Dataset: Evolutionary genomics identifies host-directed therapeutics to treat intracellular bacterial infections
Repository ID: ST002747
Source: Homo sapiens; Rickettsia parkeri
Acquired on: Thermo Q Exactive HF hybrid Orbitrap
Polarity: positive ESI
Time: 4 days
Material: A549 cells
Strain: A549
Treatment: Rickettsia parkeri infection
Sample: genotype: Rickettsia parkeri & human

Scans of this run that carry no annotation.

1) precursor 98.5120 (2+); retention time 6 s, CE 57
83.7911	999
67.6095	941
57.6256	899
68.7335	875
181.2584	855
55.8744	854

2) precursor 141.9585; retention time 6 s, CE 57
70.4822	999
50.6165	942
101.3139	887
95.7813	812
80.1366	785
67.7826	758

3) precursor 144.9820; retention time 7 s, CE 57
129.8824	999
57.3122	981
91.2890	979
72.4283	940

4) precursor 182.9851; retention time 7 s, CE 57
66.7456	999
67.1902	903
139.9936	893
64.9935	839

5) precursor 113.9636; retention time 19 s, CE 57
100.4846	999
111.7502	986
64.8924	933
61.5534	919
72.7123	896
63.7177	833
61.9670	790

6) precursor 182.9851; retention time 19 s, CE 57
104.9148	999
84.7815	879
62.4200	858
50.2280	834
110.3723	808

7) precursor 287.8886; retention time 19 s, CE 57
250.7647	999
250.5231	974
193.5777	961
78.7387	960
66.6621	940
78.4749	913
83.9854	902
184.5901	873

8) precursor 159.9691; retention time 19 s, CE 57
118.4393	999
134.7555	806
103.6907	730
97.1208	728
140.2108	670
98.9418	646
97.7794	637
52.2971	590

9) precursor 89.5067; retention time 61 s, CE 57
87.0040	999
72.9371	753
77.9988	186
55.9346	134
74.9977	36
71.9293	35
71.9404	26

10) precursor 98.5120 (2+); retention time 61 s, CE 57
87.0041	999
113.9637	876
72.9371	651
56.9424	553
57.9350	411
77.9989	212
90.9477	205
55.9347	202
131.9741	197
96.0094	127
116.9719	83
108.9583	79
188.6671	77
143.1721	76
131.0493	74
52.0466	71
52.9510	70
52.4533	68

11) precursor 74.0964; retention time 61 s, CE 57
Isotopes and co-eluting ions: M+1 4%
74.0964	999

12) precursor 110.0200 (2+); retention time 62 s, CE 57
218.7727	999
175.0170	965
154.6761	779
62.0581	729
108.4928	708
65.8342	677

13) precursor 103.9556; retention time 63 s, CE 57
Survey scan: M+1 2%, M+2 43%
62.9292	999

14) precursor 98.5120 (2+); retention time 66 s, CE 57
56.9424	999
72.9372	808
87.0040	674
113.9638	435
90.9478	235
55.9347	170
57.9350	155
131.9747	151
77.9987	118
96.0095	83
57.9431	54
55.9414	53
88.2725	51
100.0334	46
54.0736	45
75.5698	43

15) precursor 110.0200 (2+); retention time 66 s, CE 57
87.0041	999
113.9637	385
77.9988	205
131.9742	163
96.0091	116
72.9373	87
104.9074	78
64.1574	66
62.6409	63
54.4751	62
118.4302	61
87.8732	59
90.9481	59
199.4306	54
181.8762	52
50.2945	48

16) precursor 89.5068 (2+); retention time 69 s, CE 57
113.9637	999
87.0041	816
72.9371	425
131.9742	348
108.9582	160
77.9988	99
75.4958	89
99.9481	85
55.9347	76
96.0092	64
98.5121	58
154.9904	26
72.0444	26
133.9533	25
87.5046	20

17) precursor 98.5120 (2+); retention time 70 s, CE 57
56.9424	999
72.9372	790
87.0042	459
113.9637	421
90.9477	241
55.9347	213
57.9351	140
131.9745	122
77.9987	72
73.9380	65
57.9429	61
123.8040	61
74.3804	59
52.2482	56
167.3149	55
182.9900	53
52.7470	51
53.9050	44

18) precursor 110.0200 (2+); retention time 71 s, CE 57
87.0040	999
113.9636	461
131.9743	178
72.9373	174
77.9988	140
90.9480	116
96.0096	88
75.4963	76
98.5121	57
154.1112	55
99.9478	54
53.2395	47
64.0171	41
52.3141	41
92.5343	41
160.1378	40
84.0144	40

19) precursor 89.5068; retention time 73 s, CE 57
87.0040	999
72.9371	673
77.9988	206
55.9346	133
71.9294	24

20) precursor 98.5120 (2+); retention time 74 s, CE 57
56.9424	999
72.9371	809
87.0042	526
113.9638	383
90.9476	275
131.9742	223
55.9346	206
57.9351	169
77.9987	157
57.9429	94
166.1701	64
70.4610	62
81.2662	58

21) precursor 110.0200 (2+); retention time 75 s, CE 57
87.0040	999
113.9636	605
131.9740	210
72.9371	187
77.9987	182
90.9476	107
96.0093	105
136.3795	75
91.6235	60
203.0450	59
59.4872	58

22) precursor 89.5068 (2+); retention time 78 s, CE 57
113.9637	999
87.0041	760
72.9372	399
131.9742	377
108.9583	159
77.9988	137
96.0094	88
99.9481	68
55.9347	64
98.5121	61
75.4960	61
84.5013	26
133.9537	22
154.9899	21

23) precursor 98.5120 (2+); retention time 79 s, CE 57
56.9424	999
72.9371	695
87.0041	425
113.9635	348
55.9347	280
90.9476	159
57.9350	133
131.9743	113
116.9716	81
77.9986	75
51.4955	72
140.5380	68
149.1753	61
55.9269	60
83.7865	58
83.9786	58
65.9716	58
54.7282	54

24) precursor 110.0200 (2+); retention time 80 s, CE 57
87.0040	999
113.9636	476
77.9990	149
72.9372	139
96.0095	124
131.9743	123
90.9479	61
98.5122	60
78.1154	35
139.5021	35
77.2504	34

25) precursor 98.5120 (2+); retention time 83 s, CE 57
87.0042	999
56.9424	981
72.9371	732
113.9638	731
131.9740	257
55.9346	247
90.9478	241
77.9988	216
57.9349	162
154.6790	119
123.8850	117
96.0096	115
75.7939	97
68.8165	96
52.2426	94

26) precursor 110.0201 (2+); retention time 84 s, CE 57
87.0041	999
113.9636	528
131.9744	151
72.9372	135
90.9475	120
77.9988	112
96.0098	63
169.2815	56
156.5049	53
176.6086	50
79.5830	49
104.9107	49
207.6812	49
117.2717	47
103.1658	45

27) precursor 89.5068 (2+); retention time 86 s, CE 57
113.9636	999
87.0040	775
72.9371	454
131.9742	373
108.9582	152
55.9346	107
77.9988	98
96.0093	81
75.4960	81
72.0444	75
99.9479	68
98.5121	58
133.9533	31
74.9975	31
154.9899	30
84.5011	27

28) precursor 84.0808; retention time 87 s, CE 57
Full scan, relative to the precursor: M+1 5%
84.0806	999
56.0496	946

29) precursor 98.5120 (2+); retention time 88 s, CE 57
56.9424	999
72.9371	702
87.0041	398
113.9634	288
90.9477	226
55.9347	187
131.9744	113
57.9428	61
143.1973	52
108.9588	51
162.6877	46
73.2875	45

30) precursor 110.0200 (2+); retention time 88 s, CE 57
87.0041	999
113.9638	429
77.9989	200
96.0092	173
131.9748	116
72.9372	101
90.9476	54
98.5117	53
75.7925	48
58.7129	47
60.2061	45

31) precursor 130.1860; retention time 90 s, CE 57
57.0701	999
74.0964	826
53.0024	39

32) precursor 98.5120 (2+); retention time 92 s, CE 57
56.9424	999
72.9372	930
90.9477	429
87.0041	353
113.9638	309
55.9346	269
57.9350	152
131.9744	89
73.9376	73
57.9427	57
108.9586	46
59.1760	43
103.1602	37

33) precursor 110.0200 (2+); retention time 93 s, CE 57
87.0040	999
113.9638	397
77.9988	142
131.9743	128
96.0091	126
98.5119	111
72.9372	76
104.9074	72
123.3669	66
146.8644	64
95.3368	62
80.8359	56

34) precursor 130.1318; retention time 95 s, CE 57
57.0701	999
74.0965	817
53.0024	31

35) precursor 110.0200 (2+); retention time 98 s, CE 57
87.0040	999
113.9637	388
77.9988	184
131.9743	153
96.0094	153
72.9374	68
98.5123	53
87.5054	51
87.6634	48
210.5457	47
85.8477	43
86.8443	42
157.7280	41
133.0416	41
162.9291	41
155.2413	40
84.5931	39
57.7787	39

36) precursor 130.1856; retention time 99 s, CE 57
57.0701	999
74.0964	823

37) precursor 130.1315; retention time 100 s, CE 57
57.0701	999
74.0964	905
53.0024	27

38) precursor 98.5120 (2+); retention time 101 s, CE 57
56.9424	999
72.9372	718
90.9478	428
87.0040	297
113.9637	291
55.9345	220
131.9745	86
57.9352	86
57.9429	80
68.9858	49
73.9377	48
114.4519	47
119.7643	43
114.5819	41

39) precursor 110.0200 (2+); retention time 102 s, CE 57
87.0040	999
113.9637	448
77.9987	185
131.9743	180
96.0094	123
98.5119	92
72.9371	89
90.9476	69
83.9789	56
61.4531	53
75.4445	52
124.8977	51
66.6471	49
182.8124	45
62.7021	44
63.4221	43

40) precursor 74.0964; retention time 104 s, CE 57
74.0964	999
57.0701	94

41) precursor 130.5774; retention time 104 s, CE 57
57.0701	999
74.0964	883
93.5731	61
65.7540	42
81.6699	35
101.2385	34
64.1161	32

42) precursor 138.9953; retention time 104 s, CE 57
121.0396	999
93.0448	250
66.0339	73

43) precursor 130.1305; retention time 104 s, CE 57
57.0701	999
74.0964	904
53.0025	33

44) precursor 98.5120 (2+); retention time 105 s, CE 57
56.9424	999
72.9372	917
87.0042	381
90.9478	311
113.9637	284
55.9346	195
131.9740	116
57.9350	107
104.9043	64
108.9577	63
154.9912	59
53.7645	57
179.4279	53
73.9374	53
73.2183	51
139.3975	51
57.9428	50
65.3846	48

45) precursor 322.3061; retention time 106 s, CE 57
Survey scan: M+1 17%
130.1589	999
57.0700	56
74.0963	49

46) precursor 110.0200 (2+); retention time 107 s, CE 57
87.0041	999
113.9637	489
77.9988	179
131.9743	139
96.0092	114
72.9373	109
98.5119	105
90.9478	103
209.9560	54
146.1918	46
51.0671	45

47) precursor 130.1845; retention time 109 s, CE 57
57.0701	999
74.0965	827
92.0182	28
82.9598	28

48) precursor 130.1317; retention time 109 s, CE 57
57.0701	999
74.0964	903
53.0024	27

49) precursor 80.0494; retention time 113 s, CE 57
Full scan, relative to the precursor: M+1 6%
80.0494	999
53.0388	41

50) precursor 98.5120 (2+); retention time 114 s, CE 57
56.9423	999
72.9372	922
113.9635	385
90.9476	362
87.0041	326
55.9346	225
131.9737	143
57.9349	119
108.9573	101
96.0092	87
77.9987	83
73.9375	75
52.6559	65
75.0830	60
140.8420	60

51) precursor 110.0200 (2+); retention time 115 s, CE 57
87.0041	999
113.9636	409
77.9987	164
72.9373	144
131.9738	139
96.0089	59
98.5123	57
90.9480	57
78.3124	54
106.4671	51
161.8563	51
70.5791	50
79.8608	48
213.2981	47
112.9933	42

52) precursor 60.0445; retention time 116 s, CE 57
60.0446	999
60.0809	108

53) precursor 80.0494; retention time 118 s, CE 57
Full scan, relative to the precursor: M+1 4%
80.0495	999
53.0388	40

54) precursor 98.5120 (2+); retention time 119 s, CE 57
56.9424	999
72.9371	801
90.9476	371
113.9635	282
87.0038	277
55.9346	251
57.9349	203
131.9736	117
118.4249	92
77.9986	87
75.7896	77
114.9827	75
70.8114	73
148.1316	71
108.7489	68
57.1617	68

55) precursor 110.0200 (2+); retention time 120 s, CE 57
87.0040	999
113.9638	530
131.9745	198
96.0093	151
72.9373	140
77.9989	119
90.9475	113
185.3099	87
98.5122	84
68.8039	74
79.7344	71
199.1109	71
114.2812	69

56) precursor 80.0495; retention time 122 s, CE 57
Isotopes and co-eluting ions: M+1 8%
80.0495	999
53.0388	40

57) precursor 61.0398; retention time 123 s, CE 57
61.0398	999
60.7771	24

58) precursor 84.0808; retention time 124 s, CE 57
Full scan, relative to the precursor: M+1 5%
84.0807	999
56.0496	411

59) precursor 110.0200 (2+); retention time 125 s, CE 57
87.0041	999
113.9633	349
77.9986	186
131.9741	132
72.9372	121
96.0092	84
191.6083	55
113.9557	54
179.3897	53
139.1037	52
142.6068	45
141.3280	44

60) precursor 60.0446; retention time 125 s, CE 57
60.0445	999
60.0809	103
60.3004	10
